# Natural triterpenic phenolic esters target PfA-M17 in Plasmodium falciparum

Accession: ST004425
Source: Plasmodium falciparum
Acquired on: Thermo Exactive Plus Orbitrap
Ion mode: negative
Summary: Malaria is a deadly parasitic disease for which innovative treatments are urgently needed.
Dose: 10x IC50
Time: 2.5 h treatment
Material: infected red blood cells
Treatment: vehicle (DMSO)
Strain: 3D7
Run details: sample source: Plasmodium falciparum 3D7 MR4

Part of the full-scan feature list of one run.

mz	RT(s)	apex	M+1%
314.198	992	2.2e6	17
628.649	992	8.8e5	67
335.211	992	8.5e5	16
263.153	992	8.5e5	14
299.234	992	6.7e5	17
302.161	993	6.6e5	16
296.223	993	6.6e5	17
892.406	994	2.2e6	45
286.203	994	7.1e5	-
279.208	996	5.5e5	17
448.292	996	5.0e5	22
259.166	996	2.1e6	14
274.166	997	4.6e6	15
278.176	998	1.2e6	17
344.245	998	6.4e5	20
299.271	1001	1.9e6	18
547.433	1004	3.2e6	32
528.439	1004	9.6e5	34
292.177	1004	4.8e5	16
432.181	1004	1.7e6	19
270.208	1004	9.0e5	17
465.697	1004	4.7e5	52
362.272	1005	8.0e5	21
272.187	1005	1.4e6	16
302.197	1006	1.2e6	16
513.391	1007	6.8e5	31
459.308	1007	1.9e6	23
425.266	1007	8.7e5	24
545.418	1007	7.3e5	33
250.181	1007	6.7e5	17
343.260	1008	2.3e6	20
512.371	1008	4.8e5	24
457.293	1008	1.1e6	27
289.166	1009	1.6e6	16
441.297	1009	8.1e5	26
340.249	1010	5.6e5	24
261.134	1011	3.3e6	13
260.187	1012	8.0e5	15
294.112	1012	4.9e5	14
533.417	1013	6.3e5	33
345.276	1015	7.9e5	-
401.339	1015	2.4e6	25
284.187	1015	2.3e6	17
559.396	1015	8.3e5	33
405.283	1016	7.2e5	18
600.496	1016	5.5e5	-
527.407	1017	5.3e5	30
601.516	1018	2.6e6	36
286.166	1018	1.9e6	15
314.270	1018	6.1e5	20
445.365	1019	6.7e5	25
544.433	1019	8.1e5	31
459.381	1020	4.2e6	27
301.177	1021	6.6e5	15
397.307	1021	2.9e6	24
423.323	1021	1.5e6	25
303.192	1021	7.1e5	15
284.260	1022	1.1e6	19
258.135	1023	4.6e6	13
529.422	1024	3.3e6	30
487.303	1024	8.1e5	30
493.365	1025	6.0e5	30
515.407	1025	5.8e5	33
387.287	1025	1.8e6	22
316.213	1026	2.5e6	18
264.137	1026	1.4e6	14
252.197	1026	9.6e5	18
388.271	1026	7.6e5	20
457.329	1028	8.5e5	26
331.265	1028	5.0e5	-
332.262	1028	2.0e6	17
383.292	1028	7.1e5	26
513.391	1029	4.1e6	30
443.349	1030	2.0e6	27
531.402	1030	7.8e5	30
318.192	1031	6.9e5	16
289.213	1031	5.8e5	14
390.248	1032	4.8e5	14
492.381	1034	6.9e5	30
483.417	1034	8.8e5	28
497.397	1035	1.5e6	29
300.218	1035	8.6e5	17
513.427	1035	5.3e5	29
262.166	1036	5.3e5	-
302.161	1037	1.4e6	15
339.302	1038	5.0e5	22
256.156	1038	3.8e6	15
290.161	1038	6.1e5	15
412.271	1038	6.0e5	22
375.279	1038	6.0e5	21
457.292	1038	4.9e5	25
399.323	1039	2.9e6	25
425.302	1039	2.5e6	24
420.287	1039	1.0e6	26
440.313	1039	5.0e5	26
441.297	1040	4.7e6	25
552.439	1040	1.5e6	36
371.255	1040	1.5e6	21
529.013	1040	1.5e6	21
427.281	1040	1.4e6	23
767.395	1040	5.6e5	49
512.371	1040	5.3e5	26
425.266	1041	3.2e6	24
459.308	1041	1.6e6	25
627.641	1041	6.0e5	69
318.154	1041	5.3e5	13
260.150	1041	1.6e6	13
545.345	1042	3.0e6	28
422.303	1043	2.0e6	25
332.208	1044	2.9e6	18
368.185	1044	8.3e5	17
260.187	1044	6.7e5	15
392.230	1044	5.9e5	20
431.150	1045	1.0e6	22
278.176	1046	2.0e6	18
338.198	1046	1.9e6	21
353.281	1046	4.0e6	21
258.171	1046	2.5e6	15
276.030	1047	9.9e5	-
314.198	1049	3.0e6	18
296.187	1049	1.9e6	17
385.308	1049	1.3e6	22
428.313	1051	9.7e5	23
266.213	1051	9.6e5	18
429.370	1052	1.7e6	25
457.402	1052	7.4e5	29
515.407	1052	5.0e5	28
332.262	1052	3.2e6	18
485.433	1052	1.2e6	28
331.265	1052	7.7e5	12
302.234	1052	5.5e5	15
499.412	1053	4.3e6	29
356.208	1053	8.7e5	16
355.224	1053	6.9e5	20
310.239	1053	5.9e5	20
284.187	1053	4.0e6	15
351.266	1053	2.2e6	22
443.349	1053	7.7e5	30
264.137	1053	7.2e5	13
316.213	1054	3.5e6	18
270.208	1054	1.9e6	15
457.329	1054	1.2e6	27
282.244	1055	2.2e6	17
299.234	1055	5.3e5	18
253.156	1057	9.4e5	15
462.308	1057	5.0e5	23
516.391	1058	7.4e5	30
458.277	1058	6.8e5	25
304.177	1059	6.4e5	16
543.402	1059	2.0e6	33
302.161	1059	1.0e6	18
459.381	1059	7.7e5	31
278.117	1059	7.7e5	15
362.272	1059	6.2e5	16
292.177	1060	2.4e6	15
529.423	1060	1.2e6	32
601.517	1060	1.1e6	37
547.433	1060	1.0e6	31
406.279	1060	8.3e5	21
533.418	1060	4.8e5	31
358.260	1061	6.6e5	21
296.260	1061	6.1e5	20
469.365	1061	4.9e5	30
612.654	1062	6.6e5	59
531.438	1062	5.3e5	42
513.428	1062	5.1e5	35
353.281	1063	4.9e6	20
286.203	1063	3.4e6	15
545.418	1063	9.9e5	34
258.171	1063	1.6e6	16
286.166	1063	1.4e6	17
306.192	1064	2.7e6	-
457.329	1065	1.6e6	27
527.407	1065	1.3e6	30
441.334	1065	9.3e5	29
454.329	1065	4.8e5	-
469.292	1065	3.2e6	24
564.439	1065	5.1e5	36
386.255	1066	8.7e5	21
580.434	1066	8.2e5	33
425.303	1066	7.6e5	23
423.287	1066	1.1e6	27
513.355	1066	9.6e5	32
470.324	1066	6.6e5	31
473.323	1067	3.9e6	26
385.271	1067	3.5e6	22
308.148	1067	2.0e6	13
526.387	1067	1.0e6	29
497.324	1067	7.0e5	27
413.343	1067	5.9e5	-
526.350	1067	5.3e5	33
288.163	1067	4.1e6	-
475.279	1067	2.5e6	28
441.298	1067	2.0e6	28
525.355	1067	2.0e6	-
260.150	1067	1.8e6	11
424.092	1067	1.3e6	17
331.173	1067	1.2e6	-
515.334	1067	1.1e6	25
287.166	1067	9.8e5	15
400.234	1067	9.1e5	21
495.309	1067	8.7e5	24
268.156	1067	8.5e5	16
262.122	1067	8.0e5	13
469.329	1067	7.5e5	25
372.903	1067	6.3e5	-
436.319	1067	5.8e5	28
559.360	1067	5.6e5	-
402.250	1067	5.5e5	25
481.292	1067	4.7e5	32
308.127	1068	3.3e6	14
456.345	1068	3.2e6	25
566.454	1068	5.3e5	38
332.171	1068	4.3e6	10
491.313	1068	1.5e6	29
270.135	1068	1.3e6	14
438.287	1068	7.7e5	30
368.245	1068	4.8e5	-
434.303	1069	1.5e6	28
271.155	1070	2.1e6	19
468.345	1070	1.2e6	29
483.308	1070	1.2e6	26
324.182	1070	9.9e5	20
264.161	1070	9.8e5	16
481.329	1070	8.3e5	26
502.350	1070	6.1e5	25
526.358	1070	5.2e5	-
529.350	1071	7.0e5	26
510.391	1071	8.9e5	30
431.150	1072	2.2e6	19
571.361	1072	2.0e6	32
488.287	1072	7.7e5	24
486.272	1072	7.0e5	25
459.308	1073	1.4e6	26
597.413	1073	1.0e6	37
395.292	1074	2.0e6	24
343.260	1074	3.2e6	19
255.124	1074	2.4e6	13
284.188	1074	1.4e6	-
282.244	1074	1.2e6	17
573.412	1075	2.1e6	33
459.381	1075	6.4e5	23
533.417	1075	1.0e6	31
406.279	1075	9.2e5	18
362.272	1075	8.6e5	-
599.465	1075	7.8e5	29
547.433	1075	7.6e5	33
581.454	1075	5.2e5	-
515.443	1075	4.8e5	-
529.422	1076	1.9e6	29
584.501	1076	8.1e5	33
601.516	1076	1.0e6	30
557.417	1077	3.1e6	33
585.521	1077	3.1e6	43
541.350	1077	1.8e6	-
515.297	1077	1.8e6	25
366.263	1077	1.6e6	17
509.432	1077	1.3e6	35
499.412	1077	1.2e6	30
568.506	1077	1.0e6	-
499.448	1077	8.6e5	35
460.365	1077	6.8e5	34
351.033	1077	6.0e5	-
512.443	1077	5.8e5	37
482.206	1077	5.6e5	-
390.284	1077	2.1e6	-
543.402	1077	2.0e6	31
399.359	1077	1.4e6	29
526.459	1077	1.3e6	27
487.303	1077	8.4e5	31
475.303	1077	7.8e5	25
320.236	1077	7.8e5	18
254.176	1077	6.6e5	-
285.254	1077	5.7e5	-
353.049	1078	1.2e6	25
591.508	1078	9.0e5	46
458.349	1078	7.4e5	22
496.401	1078	5.7e5	-
443.386	1079	3.9e6	27
344.281	1079	2.0e6	-
531.438	1079	2.0e6	29
514.412	1079	1.8e6	26
301.213	1079	1.5e6	15
289.165	1079	1.5e6	16
344.208	1079	1.0e6	21
489.318	1079	7.5e5	26
583.469	1079	7.1e5	-
542.353	1079	5.0e5	-
514.459	1079	3.2e6	28
469.292	1079	1.6e6	31
282.172	1079	1.5e6	16
389.288	1079	1.2e6	19
348.164	1079	6.7e5	-
360.293	1079	6.0e5	-
380.248	1079	5.1e5	-
497.433	1080	3.2e6	35
483.308	1080	1.2e6	29
528.438	1080	8.4e5	24
555.438	1080	8.2e5	32
453.443	1080	6.1e5	34
486.319	1080	5.8e5	36
284.289	1080	4.8e5	-
289.213	1080	4.8e6	14
492.417	1080	1.3e6	31
653.559	1080	1.1e6	41
500.335	1080	7.1e5	28
360.239	1080	7.0e5	-
370.224	1080	5.1e5	-
542.454	1081	2.2e6	34
384.239	1081	1.3e6	25
302.161	1081	8.1e5	-
357.240	1081	6.5e5	-
357.276	1081	6.4e5	-
252.197	1081	6.0e5	-
501.319	1081	7.9e5	27
338.270	1081	5.0e5	-
635.656	1081	4.7e5	60
466.293	1082	3.4e6	24
340.249	1082	1.1e6	18
524.407	1082	5.2e5	30
553.459	1083	2.6e6	36
257.187	1083	2.2e6	15
508.412	1083	1.5e6	32
511.339	1083	1.3e6	28
543.438	1083	1.2e6	35
357.312	1083	7.9e5	28
457.401	1083	6.1e5	-
485.324	1083	2.4e6	26
318.192	1083	1.4e6	17
396.276	1083	5.7e5	-
345.240	1083	5.2e5	-
268.192	1084	4.9e6	15
328.213	1084	3.9e6	18
527.443	1084	2.0e6	29
447.298	1084	8.4e5	29
524.371	1084	7.7e5	30
466.329	1084	2.0e6	30
485.360	1084	1.8e6	32
511.376	1084	1.2e6	25
529.386	1084	1.1e6	31
601.444	1084	8.7e5	35
359.292	1084	7.9e5	-
582.412	1084	7.8e5	32
285.227	1084	5.3e5	-
565.459	1085	1.7e6	40
274.166	1085	1.7e6	15
264.137	1085	1.2e6	14
523.375	1085	8.8e5	22
388.271	1085	6.8e5	-
278.153	1085	5.1e5	-
457.329	1085	1.7e6	19
452.314	1085	6.7e5	-
284.224	1086	2.6e6	-
275.187	1086	8.1e5	-
368.244	1086	6.2e5	-
310.166	1086	1.1e6	20
441.298	1086	6.8e5	27
264.197	1087	3.8e6	-
495.345	1087	3.1e6	31
439.319	1087	2.9e6	29
301.177	1087	8.5e5	18
365.245	1087	8.1e5	22
369.312	1087	7.0e5	27
469.292	1088	2.1e6	27
483.308	1088	1.1e6	32
434.303	1088	8.8e5	29
331.173	1088	8.1e5	-
525.355	1088	3.6e6	28
262.122	1088	8.6e5	-
459.308	1088	8.3e5	26
497.324	1088	7.5e5	25
522.355	1088	6.7e5	36
288.163	1088	6.4e5	-
499.303	1089	2.6e6	30
308.148	1089	1.8e6	17
596.465	1089	8.1e5	35
386.255	1089	7.6e5	27
400.234	1089	7.3e5	-
556.360	1089	7.0e5	-
413.345	1089	6.9e5	-
506.313	1089	5.0e5	-
439.282	1089	4.7e5	29
475.279	1089	4.9e6	24
253.192	1089	1.6e6	18
424.091	1089	1.4e6	-
465.297	1089	9.4e5	27
480.345	1089	9.2e5	38
485.287	1089	7.1e5	32
538.350	1089	5.9e5	29
324.122	1089	5.4e5	-
427.282	1089	4.8e5	-
473.324	1090	3.4e6	27
386.328	1090	7.1e5	30
346.187	1090	6.3e5	-
491.349	1090	7.2e5	32
539.334	1090	6.8e5	-
300.182	1091	3.4e6	14
569.527	1091	2.7e6	38
287.198	1091	2.3e6	16
540.366	1091	1.9e6	31
